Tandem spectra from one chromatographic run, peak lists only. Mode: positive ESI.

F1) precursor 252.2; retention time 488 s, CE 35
large, >30%:
207.0
medium, 10-30%:
208.1
small, <10%:
209.9, 233.1, 164.8, 175.1, 174.2, 184.2

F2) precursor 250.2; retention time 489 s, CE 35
large, >30%:
173.0, 115.0
medium, 10-30%:
117.0, 174.0
small, <10%:
175.1, 101.1, 230.9, 204.7, 116.1, 208.1, 209.9, 133.1

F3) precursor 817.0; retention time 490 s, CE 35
large, >30%:
440.0, 438.0, 441.9
medium, 10-30%:
440.9, 345.9, 534.0, 439.1, 343.9
small, <10%:
619.2, 242.1, 457.6, 348.0, 532.0, 536.0

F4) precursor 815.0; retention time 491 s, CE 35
large, >30%:
438.0, 440.0
medium, 10-30%:
344.0, 442.0, 532.0, 345.9, 438.9, 455.5, 441.0, 534.0
small, <10%:
242.2, 457.8, 617.1, 619.0

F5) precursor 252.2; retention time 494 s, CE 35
large, >30%:
207.0
small, <10%:
208.1, 209.9, 165.0, 175.1, 212.1, 233.0

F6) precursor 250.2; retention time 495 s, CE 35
large, >30%:
173.0, 114.9
medium, 10-30%:
117.0
small, <10%:
174.1, 101.1, 175.1, 231.0, 204.6, 115.9, 207.9, 162.8

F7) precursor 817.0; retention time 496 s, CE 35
large, >30%:
440.0, 441.9, 438.0
medium, 10-30%:
440.9, 346.0, 534.0, 439.2, 344.0
small, <10%:
457.7, 242.2, 531.9, 619.1, 536.0, 348.1

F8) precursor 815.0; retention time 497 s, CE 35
large, >30%:
439.9, 438.0
medium, 10-30%:
442.0, 346.0, 534.0, 344.1, 438.9, 441.0
small, <10%:
531.9, 242.1, 457.3, 455.6, 244.2, 619.2

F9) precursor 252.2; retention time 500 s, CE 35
large, >30%:
207.1
medium, 10-30%:
208.0
small, <10%:
210.0, 175.2, 208.9, 211.9, 165.1

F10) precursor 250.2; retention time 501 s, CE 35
large, >30%:
173.0, 115.0
medium, 10-30%:
117.0, 174.0
small, <10%:
175.0, 230.9, 101.0, 207.9, 204.7, 232.1, 206.9, 116.0

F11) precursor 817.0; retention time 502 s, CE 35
large, >30%:
440.0, 438.1, 441.9
medium, 10-30%:
345.9, 441.0, 534.0
small, <10%:
344.0, 457.7, 242.1, 531.9, 439.1, 618.9, 348.0, 459.6

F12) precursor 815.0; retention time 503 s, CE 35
large, >30%:
440.0, 438.0
medium, 10-30%:
344.0, 531.9, 441.9, 345.9, 439.0, 534.1, 242.2
small, <10%:
441.0, 457.4, 455.4, 617.1, 619.1

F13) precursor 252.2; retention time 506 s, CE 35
large, >30%:
207.0
medium, 10-30%:
208.1
small, <10%:
209.9, 175.1, 212.1, 233.2, 211.1, 164.8

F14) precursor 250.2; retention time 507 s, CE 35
large, >30%:
173.0
medium, 10-30%:
115.0, 174.0
small, <10%:
117.0, 175.0, 230.9, 101.1, 116.0, 204.8, 207.9

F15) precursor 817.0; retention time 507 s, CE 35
large, >30%:
440.0, 438.1, 442.0
medium, 10-30%:
441.0, 534.0, 346.1, 457.4, 344.0
small, <10%:
439.2, 619.0, 531.9, 348.0, 459.6, 242.1

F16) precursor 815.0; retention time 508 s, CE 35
large, >30%:
438.0, 440.0
medium, 10-30%:
441.9, 533.9, 344.0, 346.0, 439.0, 531.9, 242.1, 441.0
small, <10%:
457.5, 455.6, 617.1, 619.2

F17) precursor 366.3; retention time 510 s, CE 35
large, >30%:
249.0
medium, 10-30%:
349.2
small, <10%:
347.0, 250.0, 313.1, 261.0, 331.2, 261.9, 172.9, 263.0

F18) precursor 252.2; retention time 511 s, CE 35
large, >30%:
207.0
medium, 10-30%:
208.1
small, <10%:
210.0, 212.0, 165.0, 175.0

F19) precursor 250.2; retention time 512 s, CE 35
large, >30%:
173.0
medium, 10-30%:
115.0, 117.1
small, <10%:
174.9, 174.1, 101.0, 230.9, 116.0, 204.7, 208.0

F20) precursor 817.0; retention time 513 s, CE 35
large, >30%:
440.0, 437.9, 441.9
medium, 10-30%:
441.0, 346.0, 533.9, 439.1, 343.9, 457.6
small, <10%:
535.9, 532.1, 242.2, 347.9, 619.0

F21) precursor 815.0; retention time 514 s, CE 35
large, >30%:
437.9, 440.0
medium, 10-30%:
442.0, 344.0, 346.0, 532.0, 438.9, 534.0, 457.3, 441.0
small, <10%:
242.0, 455.3, 617.1, 619.2

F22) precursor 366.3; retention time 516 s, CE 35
large, >30%:
249.0
medium, 10-30%:
349.0
small, <10%:
346.9, 331.2, 313.1, 250.1, 261.1, 262.0, 172.9, 348.0

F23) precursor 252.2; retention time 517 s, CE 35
large, >30%:
207.0
medium, 10-30%:
208.0
small, <10%:
210.0, 175.1, 211.9, 233.0

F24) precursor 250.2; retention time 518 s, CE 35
large, >30%:
173.0, 115.0
medium, 10-30%:
117.1, 174.1
small, <10%:
230.9, 175.0, 101.1, 204.6, 132.8, 207.8, 116.1

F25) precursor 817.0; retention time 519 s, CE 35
large, >30%:
440.0, 438.0, 441.9
medium, 10-30%:
345.9, 533.9, 441.0, 457.3, 343.9
small, <10%:
439.0, 348.0, 531.9, 536.0, 242.1, 244.0

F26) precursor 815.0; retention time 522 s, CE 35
large, >30%:
437.9, 439.9
medium, 10-30%:
343.9, 346.0, 442.0, 439.0, 531.9, 441.0, 534.0, 457.6
small, <10%:
242.1, 619.1, 455.8, 617.0

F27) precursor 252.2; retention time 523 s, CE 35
large, >30%:
207.1
small, <10%:
208.2, 210.0, 212.1, 175.1, 165.0, 233.0

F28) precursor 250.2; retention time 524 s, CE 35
large, >30%:
173.0, 114.9
medium, 10-30%:
117.0, 174.0
small, <10%:
175.0, 101.0, 231.0, 208.0, 204.6, 116.0

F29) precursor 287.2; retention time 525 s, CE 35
large, >30%:
269.1, 244.8, 247.1, 268.2
medium, 10-30%:
270.1, 246.1, 240.9, 174.9, 199.1, 242.1, 243.2, 229.1, 266.0, 233.9

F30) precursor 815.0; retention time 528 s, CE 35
large, >30%:
438.0, 440.0
medium, 10-30%:
439.1, 344.0, 442.0, 346.0, 531.9, 533.9, 455.4, 441.0
small, <10%:
457.5, 242.1, 619.0, 738.0

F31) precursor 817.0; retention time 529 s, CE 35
large, >30%:
440.0, 437.9, 441.9
medium, 10-30%:
533.9, 441.0, 346.0
small, <10%:
344.0, 457.6, 438.9, 532.1, 619.1, 242.1, 443.0, 536.1

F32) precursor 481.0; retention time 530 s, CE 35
large, >30%:
440.0
medium, 10-30%:
439.2, 441.0, 438.0, 457.6
small, <10%:
456.7, 458.6, 455.4

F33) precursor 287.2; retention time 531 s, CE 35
large, >30%:
269.0, 247.1, 270.0, 245.0, 246.3
medium, 10-30%:
241.0, 265.6, 267.7, 198.1, 199.0, 175.2, 242.0, 234.0, 191.2

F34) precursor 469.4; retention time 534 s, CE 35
large, >30%:
434.0, 365.0, 451.2, 428.8, 235.3, 367.1, 433.0, 366.1, 427.6, 431.9
medium, 10-30%:
373.1, 452.8, 424.1, 424.9

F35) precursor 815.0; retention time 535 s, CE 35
large, >30%:
440.0, 438.0
medium, 10-30%:
442.0, 344.1, 531.9, 346.0, 534.0, 439.0, 455.5, 242.0, 441.0
small, <10%:
804.4, 456.9, 619.0

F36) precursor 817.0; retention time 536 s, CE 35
large, >30%:
440.0, 442.0, 437.9
medium, 10-30%:
346.0, 441.1, 533.8, 344.0
small, <10%:
457.6, 439.0, 348.0, 242.1, 535.8, 531.9, 619.2

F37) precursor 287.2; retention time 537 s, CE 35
large, >30%:
269.0, 270.0, 244.9, 247.0
medium, 10-30%:
245.9, 241.1, 268.0, 199.1, 242.1, 266.4, 198.2, 175.1, 200.2
small, <10%:
244.0

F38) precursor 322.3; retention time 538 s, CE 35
large, >30%:
302.9, 250.0, 277.1, 304.0
medium, 10-30%:
249.2, 231.0, 281.0, 279.9, 305.1, 302.1, 275.1, 233.1, 235.9, 277.9

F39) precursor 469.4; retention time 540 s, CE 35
large, >30%:
364.9, 235.2, 451.1, 428.8, 433.9, 429.8, 453.0, 367.0, 452.0, 450.5, 365.9
medium, 10-30%:
433.1, 432.1, 427.7

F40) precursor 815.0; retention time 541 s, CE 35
large, >30%:
438.0, 440.0
medium, 10-30%:
346.0, 442.1, 343.9, 534.0, 439.0, 531.9, 441.0, 242.1, 455.6
small, <10%:
457.7, 804.4, 619.1

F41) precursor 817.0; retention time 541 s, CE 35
large, >30%:
440.0, 437.9, 441.9
medium, 10-30%:
533.9, 439.2, 441.0, 346.0, 457.5
small, <10%:
343.9, 242.1, 443.0, 348.0, 532.0, 619.1

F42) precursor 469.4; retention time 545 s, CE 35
large, >30%:
428.8, 235.2, 365.0, 434.0, 450.8, 367.0, 297.2, 366.0, 427.7, 451.6
medium, 10-30%:
452.7, 424.9, 433.2, 429.7

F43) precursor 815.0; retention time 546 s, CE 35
large, >30%:
437.9, 440.0
medium, 10-30%:
343.9, 439.0, 346.0, 534.0, 441.1
small, <10%:
242.1, 532.0, 442.1, 455.5, 457.5, 617.1, 738.7

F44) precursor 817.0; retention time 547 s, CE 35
large, >30%:
440.0, 438.0, 441.9
medium, 10-30%:
345.9, 534.0, 441.0, 439.1
small, <10%:
344.0, 457.5, 531.9, 619.0, 536.0, 348.1, 242.2

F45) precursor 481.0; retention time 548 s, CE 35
large, >30%:
440.0
medium, 10-30%:
438.0, 441.0, 457.5, 439.0
small, <10%:
456.7, 458.5, 455.6

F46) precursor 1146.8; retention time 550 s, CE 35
large, >30%:
1101.4
small, <10%:
1102.4

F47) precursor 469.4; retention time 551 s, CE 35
large, >30%:
235.2, 365.0, 434.1, 428.9, 450.9, 428.1, 451.9, 452.8, 432.1, 367.0, 429.8
medium, 10-30%:
366.0, 425.0, 427.2

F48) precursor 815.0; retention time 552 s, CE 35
large, >30%:
438.0, 440.0
medium, 10-30%:
442.0, 344.0, 345.9, 533.9, 439.0, 532.0, 455.5
small, <10%:
441.0, 242.2, 457.6, 244.1, 617.1

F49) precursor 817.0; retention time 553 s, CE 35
large, >30%:
440.0, 438.0, 442.0
medium, 10-30%:
345.9, 441.1, 534.0, 439.2
small, <10%:
457.5, 242.2, 344.0, 618.9, 535.3, 455.5, 533.4

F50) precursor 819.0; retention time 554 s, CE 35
large, >30%:
440.0, 442.0
medium, 10-30%:
441.2, 346.1, 437.9, 534.0, 444.1, 457.5, 347.9, 536.0, 443.0
small, <10%:
459.5, 619.1, 621.2

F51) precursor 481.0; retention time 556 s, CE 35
large, >30%:
439.9
medium, 10-30%:
437.9, 440.9, 439.1, 457.6
small, <10%:
456.7, 455.7, 458.7

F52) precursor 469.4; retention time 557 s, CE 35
large, >30%:
235.2, 365.0, 428.8, 434.2, 451.0, 425.1
medium, 10-30%:
366.0, 429.6, 428.0, 433.5, 418.3, 366.9, 432.0, 422.8

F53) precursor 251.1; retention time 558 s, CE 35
large, >30%:
207.0, 174.0, 122.1
medium, 10-30%:
173.0
small, <10%:
209.9, 115.0, 116.0, 234.1, 175.0, 233.0, 164.8, 117.1, 232.1, 130.0

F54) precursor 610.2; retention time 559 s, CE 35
large, >30%:
397.3, 448.2
medium, 10-30%:
577.3, 449.2, 398.3, 436.1, 365.2, 195.2, 368.1
small, <10%:
578.3, 236.2, 592.3, 366.3, 450.3

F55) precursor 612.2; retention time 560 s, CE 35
large, >30%:
449.2, 398.2, 397.4, 448.2
medium, 10-30%:
578.3, 450.2, 366.2, 399.2, 437.1, 369.2, 195.1
small, <10%:
579.3, 593.2, 436.1

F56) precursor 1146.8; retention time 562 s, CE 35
large, >30%:
1101.4
small, <10%:
1102.4

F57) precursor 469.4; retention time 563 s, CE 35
large, >30%:
365.0, 235.2, 428.8, 434.0, 450.8, 432.0, 427.6, 451.9
medium, 10-30%:
424.9, 433.1, 429.8, 367.2, 366.3, 453.0

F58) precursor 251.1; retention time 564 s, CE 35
large, >30%:
207.1, 122.0, 174.1
medium, 10-30%:
234.1, 173.1, 233.0
small, <10%:
130.1, 115.9, 114.9, 209.9, 117.0, 123.0, 118.1, 175.0

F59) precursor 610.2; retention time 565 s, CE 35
large, >30%:
397.2, 448.2
medium, 10-30%:
398.2, 449.3, 577.3, 365.2, 195.1, 436.1
small, <10%:
368.2, 236.1, 578.3, 369.2, 399.3, 366.3

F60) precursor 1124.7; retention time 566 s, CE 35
large, >30%:
1065.7, 1066.6
medium, 10-30%:
1067.7, 1105.7, 1106.7
small, <10%:
1107.7, 994.5, 995.6, 1037.7, 1068.6, 1095.7, 1096.7, 1038.6, 1108.8

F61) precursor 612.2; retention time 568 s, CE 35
large, >30%:
398.3, 449.2, 448.2, 397.2, 578.3
medium, 10-30%:
399.4, 450.2, 195.1, 366.3, 437.2
small, <10%:
369.2, 365.2, 579.3, 436.2

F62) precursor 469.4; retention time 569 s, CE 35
large, >30%:
235.2, 365.0, 428.9, 367.1, 451.2, 433.9
medium, 10-30%:
425.0, 452.1, 453.2, 442.3, 428.0, 293.0, 423.0, 450.2

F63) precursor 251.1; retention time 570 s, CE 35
large, >30%:
207.1, 122.0, 174.1
medium, 10-30%:
234.1, 173.1
small, <10%:
233.0, 116.0, 130.0, 115.0, 117.0, 188.0, 174.9, 123.0, 175.9

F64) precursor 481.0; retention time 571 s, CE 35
large, >30%:
440.0
medium, 10-30%:
439.1, 441.0, 437.9, 457.6
small, <10%:
456.8

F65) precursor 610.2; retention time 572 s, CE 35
large, >30%:
397.3, 448.2, 398.2
medium, 10-30%:
577.3, 449.2, 436.0, 195.2, 368.2, 365.2, 578.2
small, <10%:
236.1, 450.2, 366.2, 592.3

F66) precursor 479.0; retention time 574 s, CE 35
large, >30%:
438.0
medium, 10-30%:
439.0, 455.7
small, <10%:
455.0

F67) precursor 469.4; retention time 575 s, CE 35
large, >30%:
235.3, 451.1, 434.0, 428.8, 453.0, 431.9
medium, 10-30%:
425.0, 424.1, 423.0, 365.2, 452.1, 295.0, 297.2, 293.1

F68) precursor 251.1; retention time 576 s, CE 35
large, >30%:
207.0, 174.0, 122.0
medium, 10-30%:
173.1, 234.1
small, <10%:
115.0, 115.9, 233.2, 175.1, 232.1, 208.9, 117.0, 188.0, 118.1

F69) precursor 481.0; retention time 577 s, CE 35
large, >30%:
440.0
medium, 10-30%:
438.0, 441.1, 457.6, 439.0
small, <10%:
456.8, 455.5

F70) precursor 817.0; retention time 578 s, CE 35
large, >30%:
440.0, 438.0, 442.0
medium, 10-30%:
534.1, 346.0, 440.9, 457.6, 439.0
small, <10%:
344.0, 536.0, 532.0, 444.0, 348.1, 619.0

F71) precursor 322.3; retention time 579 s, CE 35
large, >30%:
279.9, 193.1, 281.0, 249.2, 277.1, 301.2, 281.9, 305.1, 303.1, 275.0, 304.0
medium, 10-30%:
250.0, 302.4, 254.2

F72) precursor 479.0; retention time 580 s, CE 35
large, >30%:
437.9
medium, 10-30%:
439.0, 455.5
small, <10%:
454.8, 456.5

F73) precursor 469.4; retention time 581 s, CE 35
large, >30%:
235.2, 433.9, 425.0
medium, 10-30%:
428.9, 451.0, 427.9, 452.0, 452.9, 429.9, 364.7, 297.2, 449.6, 424.0, 423.4

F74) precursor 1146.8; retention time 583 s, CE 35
large, >30%:
1101.4
small, <10%:
1102.5

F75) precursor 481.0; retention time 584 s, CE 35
large, >30%:
440.0
medium, 10-30%:
438.0, 439.2, 441.0, 457.5
small, <10%:
456.7, 455.6, 458.6

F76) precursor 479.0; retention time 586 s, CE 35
large, >30%:
437.9
medium, 10-30%:
439.0, 455.6
small, <10%:
454.7

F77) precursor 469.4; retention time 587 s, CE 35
large, >30%:
235.3, 425.0, 428.9
medium, 10-30%:
434.1, 423.5, 427.9, 297.2, 379.0, 451.6, 236.6, 425.8, 453.1, 450.9, 429.8

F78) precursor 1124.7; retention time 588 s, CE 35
large, >30%:
1065.7, 1066.6
medium, 10-30%:
1105.7, 1067.6, 1106.6
small, <10%:
994.5, 1068.7, 1107.7, 1095.6, 995.6, 1038.7, 863.3, 1096.6, 1037.5

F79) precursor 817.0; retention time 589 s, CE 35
large, >30%:
440.0, 438.0, 442.0
medium, 10-30%:
441.1, 534.1, 346.1, 457.5
small, <10%:
344.0, 438.9, 532.1, 455.4, 242.1, 348.1, 619.1

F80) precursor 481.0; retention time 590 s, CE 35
large, >30%:
440.0, 438.0
medium, 10-30%:
439.2, 441.0, 457.6
small, <10%:
455.5, 457.0, 458.6

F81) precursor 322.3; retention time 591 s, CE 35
large, >30%:
277.0, 193.1, 281.0, 249.1, 303.1, 279.9, 249.9, 305.1, 276.0, 304.1
medium, 10-30%:
282.0, 301.6, 275.0, 254.1

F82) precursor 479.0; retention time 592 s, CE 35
large, >30%:
438.0
medium, 10-30%:
455.5, 439.0
small, <10%:
456.5

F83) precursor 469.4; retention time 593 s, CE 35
large, >30%:
235.2
medium, 10-30%:
428.9, 451.0, 425.1, 424.4, 451.9, 433.9, 380.8, 427.9, 402.1
small, <10%:
453.0, 297.0, 423.1, 365.0

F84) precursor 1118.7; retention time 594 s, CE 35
large, >30%:
1101.5
small, <10%:
1043.5, 1037.6, 1099.9, 1050.0, 1082.4, 906.2

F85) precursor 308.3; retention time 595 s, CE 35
large, >30%:
282.0, 244.1, 246.1, 280.0, 266.0, 202.1, 268.1, 245.1, 179.1, 290.0, 261.0, 291.0
medium, 10-30%:
204.1, 235.2

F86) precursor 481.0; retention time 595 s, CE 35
large, >30%:
440.0
medium, 10-30%:
438.0, 439.2, 457.5, 441.0
small, <10%:
456.4, 455.3

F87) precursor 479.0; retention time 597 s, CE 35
large, >30%:
438.0
medium, 10-30%:
439.0, 455.6
small, <10%:
454.9

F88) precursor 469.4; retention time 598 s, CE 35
large, >30%:
235.3, 451.0, 425.1
medium, 10-30%:
423.8, 428.9, 452.2, 429.9, 428.2, 422.9, 449.3, 432.0, 312.8, 434.0, 448.5

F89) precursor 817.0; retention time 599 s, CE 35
large, >30%:
440.0, 437.9, 442.0
medium, 10-30%:
346.0, 441.1, 534.0
small, <10%:
439.1, 344.1, 457.4, 619.1, 532.0, 242.1, 348.0, 443.0

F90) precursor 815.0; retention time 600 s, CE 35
large, >30%:
440.0, 438.0
medium, 10-30%:
343.9, 441.9, 346.0, 534.1, 531.9, 439.0, 441.0
small, <10%:
242.1, 457.0, 455.7, 804.4, 457.8

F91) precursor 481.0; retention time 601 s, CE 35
large, >30%:
440.0
medium, 10-30%:
439.1, 441.1, 437.9, 457.6
small, <10%:
457.0, 458.6, 456.1

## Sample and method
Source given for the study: Lotus japonicus
MS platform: LTQ-FT (Thermo Fisher Scientific)
Sample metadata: organism: Lotus japonicus; ecotype: MG-20; tissue: leaf
Data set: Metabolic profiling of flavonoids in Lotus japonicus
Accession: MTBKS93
